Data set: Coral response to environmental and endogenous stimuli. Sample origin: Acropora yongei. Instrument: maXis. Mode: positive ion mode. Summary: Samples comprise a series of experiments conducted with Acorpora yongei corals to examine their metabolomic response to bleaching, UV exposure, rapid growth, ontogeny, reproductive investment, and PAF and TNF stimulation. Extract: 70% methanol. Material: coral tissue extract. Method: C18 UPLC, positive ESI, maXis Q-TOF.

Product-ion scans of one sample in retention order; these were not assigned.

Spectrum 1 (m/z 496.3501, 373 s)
**major [40-100%]** 104.1060	184.0734
**moderate [10-40%]** 166.0741	224.1281	313.2758	496.3476
**minor [0-10%]** 155.0073	258.1093	358.1564	461.3033

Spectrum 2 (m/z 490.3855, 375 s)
**major [40-100%]** 104.1072	132.1014
**moderate [10-40%]** 178.1075	252.1455
**minor [0-10%]** 105.1124	146.0786	150.1329	234.1315	347.3472	414.2792

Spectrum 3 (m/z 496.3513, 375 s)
**major [40-100%]** 104.1069	184.0734
**minor [0-10%]** 124.9994	145.8189	239.2514	258.1133	259.1191	260.1183	313.2805	419.2581

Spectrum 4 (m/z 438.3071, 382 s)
**major [40-100%]** 266.2849	284.2943
**moderate [10-40%]** 132.9927	171.1225	268.2896	284.1444	321.9085	364.2622	405.1549	431.1738

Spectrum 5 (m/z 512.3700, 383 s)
**major [40-100%]** 453.2833
**moderate [10-40%]** 107.9522	396.8504	454.2896
**minor [0-10%]** 123.0851	149.0254	174.9919	191.0700	215.1100	336.2584

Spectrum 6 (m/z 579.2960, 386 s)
**major [40-100%]** 353.2663
**moderate [10-40%]** 230.9992	239.2514	249.0046	263.1281	354.2682	395.2777	445.2837	461.3165	488.3352

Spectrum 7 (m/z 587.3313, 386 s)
**major [40-100%]** 137.0626	145.0653	149.0935	390.8586	401.9170	459.3140	500.8293	527.3416	541.1133	567.8606

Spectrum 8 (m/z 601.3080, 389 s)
**major [40-100%]** 601.3025
**moderate [10-40%]** 123.0399	297.1422	299.1490	390.4388	411.1875	419.8526	467.8810	481.1987	535.3159

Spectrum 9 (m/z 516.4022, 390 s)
**major [40-100%]** 104.1083	132.1022	155.1077	216.8745	334.8779	402.3299	421.2410
**moderate [10-40%]** 93.0704	275.1533	354.8742

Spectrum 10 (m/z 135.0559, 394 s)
**major [40-100%]** 121.0893
**moderate [10-40%]** 120.0817	122.0916	124.9744

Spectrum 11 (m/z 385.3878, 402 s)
**major [40-100%]** 324.3263
**moderate [10-40%]** 95.0874	325.3275	325.3596
**minor [0-10%]** 127.0052	216.1275	231.0764	241.1862	254.9453	256.1511

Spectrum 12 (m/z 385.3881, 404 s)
**major [40-100%]** 324.3270	325.3301
**moderate [10-40%]** 113.0544
**minor [0-10%]** 95.0894	139.0059	201.1668	241.0345	243.8854	321.1273	328.3104

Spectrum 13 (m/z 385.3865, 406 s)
**major [40-100%]** 324.3259	325.3277
**moderate [10-40%]** 137.1305	181.0835	220.9551	244.0005	267.2607	292.9305	300.1030	324.2268

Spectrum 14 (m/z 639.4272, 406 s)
**major [40-100%]** 175.1474	189.1248	197.1199	291.0873	325.1592	434.2834	435.8774	572.2856	609.2222	614.1935

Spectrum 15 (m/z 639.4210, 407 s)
**major [40-100%]** 97.0281	225.0743	301.1349	325.1342	355.1022	482.8021	520.1513	550.3757	578.2047	631.5676

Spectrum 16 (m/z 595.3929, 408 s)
**major [40-100%]** 595.3841
**moderate [10-40%]** 255.1199	263.1352	317.0984	318.2027	381.8080	392.2852	431.9848	434.8354	593.3916

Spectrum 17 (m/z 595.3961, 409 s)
**major [40-100%]** 134.1015	149.0987	190.0456	235.1449	327.1541	365.2088	434.3997	472.0096	480.0468	510.2812

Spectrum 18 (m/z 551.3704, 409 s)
**major [40-100%]** 96.0133	107.9627	207.1297	208.0099	224.1348	273.1526	343.2359	375.2798	377.1906	548.2908

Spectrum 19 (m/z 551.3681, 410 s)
**major [40-100%]** 108.0516	117.9609	156.0726	270.3148	271.3301	287.1519	301.1279	423.2151	449.2115	455.7987

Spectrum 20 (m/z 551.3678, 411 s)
**major [40-100%]** 143.0853	277.1741	305.0359	320.9026	377.2677	390.2339	391.3276	393.8711	398.3230	490.2510

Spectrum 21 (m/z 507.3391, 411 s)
**major [40-100%]** 121.0632	134.1014	194.1137	262.1771	276.9447	330.0978	401.2198	445.1585	477.2598	505.3634

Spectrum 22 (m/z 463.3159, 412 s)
**major [40-100%]** 123.0795	183.0410	248.9180	262.1577	267.0655	303.2173	367.2041	405.3094	437.1455	440.7898

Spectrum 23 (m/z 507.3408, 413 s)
**major [40-100%]** 149.0986	189.1274	250.9410	285.2157	334.2471	335.9046	359.2352	369.8822	371.1692	505.2489

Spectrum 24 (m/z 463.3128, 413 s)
**major [40-100%]** 126.0290	178.1282	207.9896	251.1207	283.0653	353.1169	365.1399	404.8234	405.2782	461.3300

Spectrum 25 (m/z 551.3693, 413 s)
**major [40-100%]** 153.0514	217.1963	232.9221	263.9329	332.2308	363.0778	425.2971	452.1516	491.2119	493.2651

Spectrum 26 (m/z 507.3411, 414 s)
**major [40-100%]** 107.9625	122.0329	123.0530	219.0862	249.0309	249.1063	368.7844	376.8848	443.2036	487.3260

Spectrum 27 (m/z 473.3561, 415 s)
**major [40-100%]** 97.0690	153.0931	200.0559	292.9071	293.1276	304.8895	332.1471	365.8739	374.2042	417.2417

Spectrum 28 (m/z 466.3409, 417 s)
**major [40-100%]** 294.3133
**moderate [10-40%]** 125.0010	135.0477	263.1217	268.8666	295.3176	296.8979	312.3300	463.3011	464.3122

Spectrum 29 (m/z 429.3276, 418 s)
**major [40-100%]** 137.0300	294.9054	311.2933	312.2967	314.9301	316.2063	319.0260	340.8867	386.7813	415.2601

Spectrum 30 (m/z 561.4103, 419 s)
**major [40-100%]** 126.1361	209.1188	238.2274	249.1469	262.1186	282.9578	382.8188	420.8592	517.2899	559.3939

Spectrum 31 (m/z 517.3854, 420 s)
**major [40-100%]** 119.0763	175.9538	293.2090	307.1555	318.1235	371.9741	377.3594	381.0682	403.2383	459.3434

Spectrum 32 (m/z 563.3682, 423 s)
**major [40-100%]** 293.1733
**moderate [10-40%]** 99.0418	210.9217	291.2226	321.1807	361.2827	363.3206	367.2231	451.4918	504.8241

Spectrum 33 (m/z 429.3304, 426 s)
**major [40-100%]** 129.9896	137.0628	138.9871	169.0591	197.0779	232.9433	311.2973	371.1540	390.9024	427.3147

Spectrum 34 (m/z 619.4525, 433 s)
**major [40-100%]** 181.0807	249.1817	262.9250	327.1645	342.0309	455.8790	457.3717	473.2204	490.8105	557.3067

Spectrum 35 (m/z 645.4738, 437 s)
**major [40-100%]** 140.1369	243.9416	288.9421	313.2239	371.9640	444.8021	547.1591	579.1958	615.6893	643.2446

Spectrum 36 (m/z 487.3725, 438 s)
**major [40-100%]** 128.9503	179.9097	181.0862	309.1687	332.7899	363.0629	373.1852	374.0931	425.2276	471.3480

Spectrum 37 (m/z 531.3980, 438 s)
**major [40-100%]** 158.9624	192.9426	221.8879	267.0883	324.9080	330.9083	334.8989	383.2207	400.2398	449.1987

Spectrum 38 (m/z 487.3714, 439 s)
**major [40-100%]** 191.0618	255.0783	314.0728	331.8464	340.8982	358.0367	367.1914	368.2011	377.2945	403.2744

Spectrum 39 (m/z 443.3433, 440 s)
**major [40-100%]** 201.1667	205.9110	225.1427	256.9029	258.9516	331.1230	335.2083	348.8516	365.8704	441.3120

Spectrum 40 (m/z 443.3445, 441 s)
**major [40-100%]** 105.0706	123.0552	149.1277	222.9060	256.1283	288.9248	317.1275	324.8755	325.1590	351.1152

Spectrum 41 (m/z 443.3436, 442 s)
**major [40-100%]** 105.0746	135.0015	157.0234	175.0286	183.1054	193.0778	313.1034	315.1280	324.2370	332.1945

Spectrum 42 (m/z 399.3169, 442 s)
**major [40-100%]** 107.0854	111.0802	123.1169	151.0341	164.0812	173.0804	258.9161	294.9944	307.8748	343.2388

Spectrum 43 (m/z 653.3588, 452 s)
**major [40-100%]** 531.3270	575.3161	576.3068	593.3242	635.3323
**moderate [10-40%]** 540.8029	561.2819	591.3477	609.3524	610.3575

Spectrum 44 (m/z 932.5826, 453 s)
**major [40-100%]** 301.1388	302.2106
**moderate [10-40%]** 240.8763	302.1473	302.7801	305.1673	322.9122	653.3325	654.3263	659.8431

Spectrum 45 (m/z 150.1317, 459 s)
**major [40-100%]** 134.0963	135.1045
**moderate [10-40%]** 120.0809	136.1071
**minor [0-10%]** 94.0656	107.0726	108.0808	119.0716	121.0856	148.1126

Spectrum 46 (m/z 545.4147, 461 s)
**major [40-100%]** 181.0751	234.1626	236.9238	247.1593	253.0637	267.1236	277.1463	316.2205	376.8535	413.8015

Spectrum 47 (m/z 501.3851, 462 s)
**major [40-100%]** 210.8987	230.8917	250.9506	256.9030	279.0884	295.1453	313.1602	341.2035	418.8212	441.3625

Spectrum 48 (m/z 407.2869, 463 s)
**major [40-100%]** 221.1119	295.1531
**moderate [10-40%]** 137.0606	242.9241	270.9073	279.1949	281.1336	281.1603	296.1498	388.2866

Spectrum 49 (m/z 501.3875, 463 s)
**major [40-100%]** 124.1195	139.0740	145.0609	158.9663	166.1530	267.0038	280.8800	299.1902	381.7496	383.2676

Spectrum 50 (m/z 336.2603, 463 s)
**major [40-100%]** 224.1300
**moderate [10-40%]** 195.0879	225.1343
**minor [0-10%]** 103.0548	124.0796	164.1096	165.0876	248.8962	258.8782	279.1417

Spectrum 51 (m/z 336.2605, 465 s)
**major [40-100%]** 224.1269
**moderate [10-40%]** 127.0362	147.0857	152.1047	185.0791	192.8952	195.0863	215.1068	226.9196	251.1140

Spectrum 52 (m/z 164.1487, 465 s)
**major [40-100%]** 135.1035
**moderate [10-40%]** 91.0535	107.0730	117.0695	120.0765	122.0965	134.0969	146.0954	147.1026	149.1252

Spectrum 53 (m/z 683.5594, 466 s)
**major [40-100%]** 353.2659
**moderate [10-40%]** 207.1320	223.1075	240.9228	265.1010	288.9139	354.2675	355.6866	577.8826	641.3262

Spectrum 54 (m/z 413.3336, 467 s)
**major [40-100%]** 133.0385	140.9553	157.0932	158.9997	183.0488	185.1334	192.9367	273.0697	295.1929	367.1902

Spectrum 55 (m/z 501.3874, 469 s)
**major [40-100%]** 209.1112	217.1003	226.9526	236.9586	282.8822	304.2553	304.8874	373.2017	421.0777	499.3720

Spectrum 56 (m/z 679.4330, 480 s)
**major [40-100%]** 158.9625	251.0989	288.9083	377.3337	405.8536	418.8133	423.2357	427.2535	441.8270	445.8184

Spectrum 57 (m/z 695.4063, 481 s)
**major [40-100%]** 200.9554	220.9228	226.9474	263.1289	294.9440	337.1247	482.3478	569.3526	585.2125	633.2196

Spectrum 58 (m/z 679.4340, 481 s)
**major [40-100%]** 158.9626	226.9536	336.9290	364.8554	365.1938	406.3111	429.0863	477.2170	500.8532	609.3801

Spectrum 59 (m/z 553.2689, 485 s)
**major [40-100%]** 123.0463	135.0501	137.0581	158.9647	194.9379	216.9264	349.1712	437.2034	551.3696	551.6409

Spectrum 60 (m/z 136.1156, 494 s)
**major [40-100%]** 120.0816	121.0885
**moderate [10-40%]** 106.0647	108.0805	119.8640	122.0907	123.0972	134.0961	136.1119
**minor [0-10%]** 107.0629

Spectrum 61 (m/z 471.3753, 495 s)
**major [40-100%]** 142.1299	200.9568	239.1225	251.2154	269.0792	310.8997	322.8056	323.2133	337.1862	469.2978

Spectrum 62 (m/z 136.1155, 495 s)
**major [40-100%]** 121.0887
**moderate [10-40%]** 91.0556	93.0605	95.0820	104.0535	106.0665	119.0658	120.0812	126.9670	134.0959

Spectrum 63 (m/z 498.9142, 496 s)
**major [40-100%]** 226.9514
**moderate [10-40%]** 142.0493	158.9642	199.0891	227.1181	228.9543	385.1946	453.2529	465.2884	476.8817

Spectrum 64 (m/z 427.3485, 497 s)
**major [40-100%]** 427.3428
**moderate [10-40%]** 98.9826	116.0773	255.1170	366.2291
**minor [0-10%]** 95.0835	158.9601	168.0621	373.2512	424.9698

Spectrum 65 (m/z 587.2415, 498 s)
**major [40-100%]** 195.0996	211.0956	450.8206	451.2770	527.2077	543.2407	552.2828
**moderate [10-40%]** 197.0755	234.1269	485.2255

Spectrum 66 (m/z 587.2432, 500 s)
**major [40-100%]** 207.0694	429.4033	481.2202	509.2012	511.2064	527.2110	541.2301	543.2325	543.3203	544.2469

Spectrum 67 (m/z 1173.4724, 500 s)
**major [40-100%]** 587.2284
**moderate [10-40%]** 588.2248	589.2318
**minor [0-10%]** 353.0872	438.1823	498.9170	556.8140	768.1375	891.8311	900.8698

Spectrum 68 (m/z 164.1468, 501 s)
**major [40-100%]** 134.0962	135.1042
**moderate [10-40%]** 108.0868	118.0668	120.0810	123.1017	147.0862	148.1113	149.1240	164.1458

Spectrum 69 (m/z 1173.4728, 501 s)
**major [40-100%]** 587.2265
**moderate [10-40%]** 587.1110	587.3039	588.1482	588.2315	641.2119	651.8588	972.6779	998.1921	1066.1415

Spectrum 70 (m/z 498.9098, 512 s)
**major [40-100%]** 226.9526
**moderate [10-40%]** 158.9624	161.0316	181.0406	330.1340	340.8911	365.2047	385.1867	415.2690	497.3135

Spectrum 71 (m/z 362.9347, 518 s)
**major [40-100%]** 144.0632	158.9630	158.9826	226.9517	361.3059
**moderate [10-40%]** 148.1162	159.9678	181.0890	304.1957	361.1773

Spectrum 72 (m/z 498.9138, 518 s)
**major [40-100%]** 226.9541
**moderate [10-40%]** 134.9996	158.9657	264.0691	312.1964	325.2708	337.1100	353.2072	361.1546	388.1183

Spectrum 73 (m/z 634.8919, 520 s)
**major [40-100%]** 226.9541
**moderate [10-40%]** 201.1276	203.0486	295.1491	326.1581	333.2407	362.9231	372.8936	392.8296	632.2885

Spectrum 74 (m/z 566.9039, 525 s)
**major [40-100%]** 158.9649	226.9528
**moderate [10-40%]** 173.1252	207.1352	209.1121	339.1405	363.1917	375.2178	457.3804	565.2657

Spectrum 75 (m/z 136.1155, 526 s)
**major [40-100%]** 121.0884	136.1117
**moderate [10-40%]** 103.0584	104.0500	106.0633	107.0687	120.0808	122.0916	134.0954
**minor [0-10%]** 94.0631

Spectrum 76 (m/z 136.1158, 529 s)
**major [40-100%]** 121.0887
**moderate [10-40%]** 106.0648	120.0826	122.0895	132.0798	134.0961	136.1150
**minor [0-10%]** 91.0566	93.0624	119.0721

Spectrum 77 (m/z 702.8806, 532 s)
**major [40-100%]** 226.9496	362.9231
**moderate [10-40%]** 133.0614	135.0060	294.9336	366.9020	367.0698	381.2995	574.8817	625.8619

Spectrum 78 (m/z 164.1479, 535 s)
**major [40-100%]** 134.0965	135.1028
**moderate [10-40%]** 95.0658	98.9863	120.0805	121.0894	136.1098	147.1028	148.1128	149.1255

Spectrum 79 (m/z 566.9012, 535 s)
**major [40-100%]** 226.9518
**moderate [10-40%]** 294.9390	318.8664	362.9256	365.1359	430.9162	463.2296	532.3536	563.3458	565.2874

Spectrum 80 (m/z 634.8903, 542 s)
**major [40-100%]** 226.9513	633.1469
**moderate [10-40%]** 133.9860	135.1172	158.9613	264.1526	283.2091	294.9386	365.9539	447.3820

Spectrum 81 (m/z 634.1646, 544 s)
**major [40-100%]** 226.9532	294.9409
**moderate [10-40%]** 158.9632	227.9614	228.9661	229.0143	362.8578	473.2808	631.4077	632.4146

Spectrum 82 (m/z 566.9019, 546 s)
**major [40-100%]** 226.9525
**moderate [10-40%]** 158.9617	160.9630	193.2020	207.0774	244.9457	255.0841	509.2234	563.4251	565.3162

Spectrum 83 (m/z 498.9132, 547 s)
**major [40-100%]** 158.9627	226.9542
**moderate [10-40%]** 90.9756	123.0439	128.1421	178.0827	184.0730	211.9688	277.1394	376.2430

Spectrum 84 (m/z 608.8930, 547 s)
**major [40-100%]** 200.9533
**moderate [10-40%]** 193.0914	201.9574	276.2654	301.1304	336.9335	362.8533	451.3258	463.3401	576.3904

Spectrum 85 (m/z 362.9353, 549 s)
**major [40-100%]** 158.9638
**moderate [10-40%]** 90.9720	159.9701	179.0672	205.1209	226.9492	247.0533	361.2147	361.2438	361.3261

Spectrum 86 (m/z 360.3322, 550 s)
**major [40-100%]** 90.9778	158.9620	241.2354
**moderate [10-40%]** 213.1039	226.9498	240.0592	297.3033	315.2099	358.1802

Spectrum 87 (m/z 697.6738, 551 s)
**major [40-100%]** 360.3236
**moderate [10-40%]** 158.9632	196.0318	226.9501	270.9794	327.1685	361.3275	362.3303	436.3804	480.1949

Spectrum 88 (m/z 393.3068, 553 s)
**major [40-100%]** 149.0247
**moderate [10-40%]** 121.0304	150.0262	184.8928	281.1690
**minor [0-10%]** 93.0356	123.0398	174.1218	194.0833	282.1689

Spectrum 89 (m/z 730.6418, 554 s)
**major [40-100%]** 393.2975	394.3010
**moderate [10-40%]** 226.9480	243.9445	255.1548	293.1349	413.2572	441.9062	520.7913	684.8301

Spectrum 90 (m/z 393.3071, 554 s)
**major [40-100%]** 149.0246
**moderate [10-40%]** 122.0287	122.9384	150.0253	194.1139	209.0820	223.0368
**minor [0-10%]** 165.0723	334.2840	388.7654

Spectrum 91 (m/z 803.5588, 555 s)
**major [40-100%]** 413.2680
**moderate [10-40%]** 158.9669	414.2717
**minor [0-10%]** 200.9566	226.9488	365.0530	366.1070	413.2077	446.9161	573.8010

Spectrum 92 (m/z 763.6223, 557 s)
**major [40-100%]** 226.9543	393.2951
**moderate [10-40%]** 311.9289	336.9226	352.9004	391.2831	394.3081	395.3023	404.3074	421.9001

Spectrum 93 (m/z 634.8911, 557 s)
**major [40-100%]** 226.9529
**moderate [10-40%]** 158.9648	362.9315
**minor [0-10%]** 270.9795	294.9525	296.9192	299.9343	331.8759	443.3845	632.4883

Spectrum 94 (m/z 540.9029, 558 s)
**major [40-100%]** 200.9524
**moderate [10-40%]** 129.9875	158.9613	195.0605	226.9473	292.9068	305.9614	336.9162	371.2350	494.2563

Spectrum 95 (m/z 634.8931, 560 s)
**major [40-100%]** 226.9530
**moderate [10-40%]** 265.1174	277.1322	293.1617	294.9373	362.9283	373.0732	381.2942	430.9136	469.2671

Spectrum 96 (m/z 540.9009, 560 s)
**major [40-100%]** 200.9520
**moderate [10-40%]** 158.9635	176.0650	200.9859	226.9498	285.1449	362.8159	372.7965	471.3042	492.5533

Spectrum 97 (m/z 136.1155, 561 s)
**major [40-100%]** 121.0886
**moderate [10-40%]** 106.0652	120.0821	122.0899	134.0964	136.1143
**minor [0-10%]** 91.0498	93.0582	96.0834	122.9646

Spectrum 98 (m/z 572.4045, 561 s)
**major [40-100%]** 200.9493	217.1258	220.1391	232.9037	248.1300	400.2488	512.3617
**moderate [10-40%]** 202.1201	301.9396	513.3700

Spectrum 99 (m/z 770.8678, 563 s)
**major [40-100%]** 226.9500
**moderate [10-40%]** 132.9880	158.9653	227.9602	228.9538	242.1569	308.8882	362.9247	430.9123	433.2048

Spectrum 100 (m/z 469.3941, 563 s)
**major [40-100%]** 129.9872	177.0909	209.0440	261.1111	294.1779	338.1548	346.8171	367.8024	401.1314	402.8511

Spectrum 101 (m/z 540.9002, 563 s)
**major [40-100%]** 200.9531
**moderate [10-40%]** 179.1068	201.9491	223.0956	226.9557	269.8628	270.9788	275.9118	311.1624	335.1787

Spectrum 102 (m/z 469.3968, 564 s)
**major [40-100%]** 129.9895	200.9548	264.0945	348.8923	423.2310	437.3241
**moderate [10-40%]** 221.1205	398.8749	428.2777	466.5380

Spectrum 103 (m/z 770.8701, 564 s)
**major [40-100%]** 226.9531	362.9246
**moderate [10-40%]** 90.9757	259.0540	294.9254	296.9530	430.9105	498.8967	570.9004	583.1432

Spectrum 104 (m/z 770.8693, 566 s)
**major [40-100%]** 226.9523	362.9297	430.9140
**moderate [10-40%]** 158.9632	200.9516	249.1412	294.9352	409.3169	431.9145	664.3156

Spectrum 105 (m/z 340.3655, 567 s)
**major [40-100%]** 109.1031	134.9996	137.0421	142.1207	172.1737	174.9923	284.2928	321.1243	325.0628

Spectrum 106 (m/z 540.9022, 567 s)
**major [40-100%]** 200.9522
**moderate [10-40%]** 133.9910	135.0019	163.0637	197.9754	209.9665	226.9487	279.2019	427.2745	473.3384

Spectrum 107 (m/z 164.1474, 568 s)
**major [40-100%]** 134.0973	135.1045
**moderate [10-40%]** 93.0568	118.0670	119.0725	134.8817	136.1079	148.1125	149.1173	164.1455

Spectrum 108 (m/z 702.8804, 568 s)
**major [40-100%]** 226.9498	362.9263
**moderate [10-40%]** 158.9655	174.9345	215.1398	263.1969	294.9362	300.9039	336.9275	442.0952

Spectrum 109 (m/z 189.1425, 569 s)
**major [40-100%]** 134.0971	149.1195
**moderate [10-40%]** 133.0895	135.0956	150.1254	175.1346
**minor [0-10%]** 120.9628	145.0781	159.0981	174.1118

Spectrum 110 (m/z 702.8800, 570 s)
**major [40-100%]** 226.9513	362.9246
**moderate [10-40%]** 200.9547	227.9501	292.8718	294.9394	311.1412	353.1312	430.9230	613.6051

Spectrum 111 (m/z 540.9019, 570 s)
**major [40-100%]** 200.9518
**moderate [10-40%]** 129.9848	135.0014	197.9747	240.9350	268.0219	333.2248	538.6021
**minor [0-10%]** 132.9879	355.8140

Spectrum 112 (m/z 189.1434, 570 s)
**major [40-100%]** 134.0956	149.1206
**moderate [10-40%]** 115.0520	135.1008	144.0889	148.1192	160.1118	174.1239	175.1366

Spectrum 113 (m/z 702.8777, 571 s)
**major [40-100%]** 226.9511
**moderate [10-40%]** 158.9626	227.9561	265.1817	271.0506	362.9202	434.8794	446.8889
**minor [0-10%]** 181.0856	662.2118

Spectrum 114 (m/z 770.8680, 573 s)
**major [40-100%]** 226.9527	362.9260
**moderate [10-40%]** 158.9649	261.0701	294.9439	393.2952	413.2539	430.9285	594.8376	627.6776

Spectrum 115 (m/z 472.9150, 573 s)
**major [40-100%]** 200.9538
**moderate [10-40%]** 181.0811	221.9653	268.9034	336.9272	365.1786	431.2368
**minor [0-10%]** 343.1735	350.0204	471.3072

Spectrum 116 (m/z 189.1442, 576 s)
**major [40-100%]** 134.0953
**moderate [10-40%]** 135.1006	145.0869	149.1211	150.1304	157.0857	161.1146
**minor [0-10%]** 91.0535	148.1157	174.1134

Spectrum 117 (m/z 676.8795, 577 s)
**major [40-100%]** 200.9522	268.9478	336.9311
**moderate [10-40%]** 164.0076	226.9511	227.9617	265.9644	301.2085	364.9273	404.9158

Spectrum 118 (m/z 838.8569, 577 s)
**major [40-100%]** 226.9501	362.9294	430.9154
**moderate [10-40%]** 294.9392	296.8745	431.0041	431.9268	494.2561	498.9065	567.8856
